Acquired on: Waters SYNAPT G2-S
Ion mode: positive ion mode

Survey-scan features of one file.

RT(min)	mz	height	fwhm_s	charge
19.78	227.183	1.3e3	218	-
19.78	432.279	8.3e2	74	-
19.78	427.389	8.3e2	61	-
19.78	533.346	5.8e2	91	-
19.78	614.481	5.7e2	62	-
19.78	277.192	5.1e2	57	-
19.78	783.143	5.1e2	61	-
19.78	199.182	4.8e2	41	-
19.78	315.178	3.8e2	89	-
19.84	781.154	1.5e3	41	-
19.84	723.512	1.5e3	57	-
19.84	250.191	9.0e2	99	-
19.84	652.407	7.5e2	69	-
19.84	225.196	6.8e2	89	-
19.84	318.279	6.8e2	315	-
19.84	349.329	5.2e2	110	-
19.84	213.242	4.5e2	69	-
19.84	110.071	4.0e2	42	-
19.84	503.325	3.8e2	25	-
19.84	526.429	3.7e2	45	-
19.92	708.132	5.7e2	54	-
19.92	230.151	5.5e2	57	-
19.92	260.761	5.2e2	32	-
19.92	497.596	3.8e2	62	-
19.98	318.719	7.8e2	179	-
19.98	401.266	6.0e2	130	-
19.98	600.467	5.6e2	69	-
19.98	188.128	5.3e2	99	-
19.98	473.320	4.3e2	57	-
19.98	577.517	4.0e2	73	-
19.98	635.407	3.5e2	50	-
19.98	737.488	2.9e2	42	-
20.06	752.231	2.6e3	140	1
20.06	476.305	8.4e2	365	-
20.06	336.690	6.5e2	218	-
20.06	468.580	6.2e2	167	-
20.06	824.766	4.6e2	127	-
20.06	144.103	4.5e2	41	-
20.06	658.508	4.5e2	52	-
20.06	208.034	3.7e2	37	-
20.06	385.376	3.4e2	29	-
20.06	304.743	3.3e2	20	-
20.12	552.632	7.0e2	131	-
20.12	787.585	6.4e2	82	-
20.12	696.432	6.4e2	135	-
20.12	239.149	6.2e2	69	-
20.12	629.318	4.9e2	57	-
20.12	370.386	4.4e2	25	-
20.12	164.108	3.8e2	82	-
20.12	628.494	3.3e2	74	-
20.18	649.426	6.2e2	29	-
20.18	407.335	5.9e2	128	-
20.18	693.451	5.5e2	52	-
20.18	207.185	5.1e2	42	-
20.18	186.186	5.0e2	25	-
20.18	516.541	4.4e2	115	-
20.18	752.631	4.1e2	52	-
20.18	829.673	3.6e2	24	-
20.26	111.092	1.6e3	37	-
20.26	470.577	6.3e2	189	-
20.26	309.189	4.8e2	57	-
20.32	170.130	1.3e3	78	-
20.32	129.103	7.5e2	74	-
20.32	307.044	5.8e2	25	-
20.32	468.385	5.2e2	49	-
20.32	621.398	4.9e2	33	-
20.32	533.349	4.8e2	49	-
20.32	665.455	4.6e2	17	-
20.40	252.171	8.6e2	29	-
20.40	325.328	4.7e2	136	-
20.40	457.274	4.4e2	37	-
20.40	479.625	3.9e2	50	-
20.40	843.695	3.9e2	33	-
20.46	416.038	6.2e2	37	-
20.46	195.124	4.2e2	20	-
20.46	810.753	4.1e2	24	-
20.46	731.120	3.9e2	20	-
20.46	221.137	3.7e2	36	-
20.54	817.653	9.2e2	54	-
20.54	262.757	7.5e2	119	-
20.54	789.633	4.5e2	54	-
20.54	354.285	4.2e2	29	-
20.54	827.649	3.9e2	57	-
20.54	749.510	3.5e2	45	-
20.54	564.606	3.5e2	49	-
20.60	792.668	6.3e2	54	-
20.60	338.688	5.6e2	167	-
20.60	703.501	4.4e2	45	-
20.60	283.050	4.2e2	33	-
20.60	287.779	4.0e2	49	-
20.60	815.659	4.0e2	17	-
20.66	268.163	1.1e3	304	-
20.66	349.330	6.9e2	41	-
20.66	761.388	5.9e2	127	-
20.66	575.499	5.7e2	41	-
20.66	334.692	5.4e2	106	-
20.66	236.164	5.2e2	29	-
20.66	351.140	4.8e2	69	-
20.74	322.134	5.8e2	66	-
20.74	119.088	5.5e2	79	-
20.74	845.675	5.1e2	49	-
20.74	365.277	4.7e2	32	-
20.74	411.182	4.6e2	41	-
20.74	816.640	4.6e2	29	-
20.74	389.250	4.5e2	62	-
20.74	271.152	3.7e2	45	-
20.80	104.107	2.2e3	74	-
20.80	832.682	6.4e2	66	-
20.80	669.619	4.8e2	78	-
20.80	539.166	4.8e2	49	-
20.80	831.666	4.1e2	54	-
20.88	375.217	9.8e2	45	-
20.88	750.560	9.5e2	74	1
20.88	376.357	8.4e2	98	-
20.88	693.454	5.7e2	45	-
20.88	786.586	5.7e2	54	-
20.88	266.196	5.2e2	52	-
20.88	402.409	4.6e2	32	-
20.88	503.305	4.0e2	73	-
20.94	505.104	6.5e2	69	-
20.94	586.290	4.2e2	17	-
20.94	743.431	3.8e2	61	-
21.02	171.150	9.2e2	241	-
21.02	829.663	8.8e2	33	-
21.02	761.384	7.0e2	66	-
21.02	760.574	5.7e2	41	-
21.02	260.761	5.7e2	66	-
21.02	195.154	5.6e2	54	-
21.02	120.983	5.3e2	62	-
21.02	351.102	4.1e2	45	-
21.02	437.232	3.8e2	49	-
21.02	207.149	3.8e2	37	-
21.02	753.465	3.7e2	29	-
21.02	549.485	3.6e2	20	-
21.08	621.392	8.2e2	62	-
21.08	410.186	6.1e2	140	-
21.08	269.268	5.3e2	32	-
21.08	400.983	4.9e2	57	-
21.08	605.402	4.5e2	57	-
21.13	285.141	5.6e2	140	-
21.13	244.787	5.4e2	147	-
21.13	327.077	4.2e2	57	-
21.13	233.163	4.1e2	34	-
21.21	845.690	1.7e3	42	-
21.21	837.226	7.3e2	37	-
21.21	246.784	6.6e2	184	-
21.21	212.164	6.0e2	110	-
21.21	803.636	5.9e2	41	-
21.21	371.063	5.7e2	54	-
21.21	332.211	3.9e2	29	-
21.27	213.847	5.7e2	164	-
21.27	709.446	5.3e2	115	-
21.27	242.281	4.2e2	29	-
21.27	473.310	3.6e2	37	-
21.35	322.211	8.2e2	157	-
21.35	815.633	7.8e2	54	-
21.35	298.346	6.2e2	160	-
21.35	685.444	5.3e2	53	-
21.35	804.605	5.0e2	32	-
21.35	567.321	4.8e2	29	-
21.35	326.963	4.6e2	66	-
21.35	166.134	3.6e2	34	-
21.41	781.156	1.5e3	29	-
21.41	306.307	1.3e3	29	-
21.41	547.357	7.0e2	110	-
21.41	250.187	5.7e2	42	-
21.41	838.232	4.6e2	44	-
21.41	717.515	3.9e2	29	-
21.41	220.169	3.8e2	25	-
21.41	304.741	3.7e2	83	-
21.49	723.502	9.5e2	37	-
21.49	649.427	7.7e2	111	-
21.49	732.538	6.8e2	135	-
21.49	379.192	5.1e2	81	-
21.49	828.655	4.9e2	24	-
21.49	603.531	4.7e2	91	-
21.49	388.254	4.5e2	24	-
21.49	706.496	4.3e2	106	-
21.49	349.327	4.2e2	20	-
21.49	441.319	3.6e2	49	-
21.55	401.261	6.7e2	46	-
21.55	459.308	6.2e2	115	-
21.55	696.645	6.0e2	152	-
21.55	734.533	4.5e2	29	-
21.55	655.373	4.3e2	29	-
21.55	732.139	4.2e2	29	-
21.55	556.438	3.9e2	61	-
21.55	679.442	3.7e2	45	-
21.61	401.267	8.5e2	69	-
21.61	844.667	6.6e2	44	-
21.61	461.196	6.3e2	34	-
21.61	705.493	5.3e2	148	-
21.61	313.320	5.3e2	61	-
21.61	335.338	3.6e2	24	-
21.69	829.655	1.0e3	62	-
21.69	527.245	7.6e2	147	-
21.69	813.616	6.0e2	91	-
21.69	709.124	4.4e2	20	-
21.75	836.221	1.1e3	42	-
21.75	349.186	9.4e2	32	-
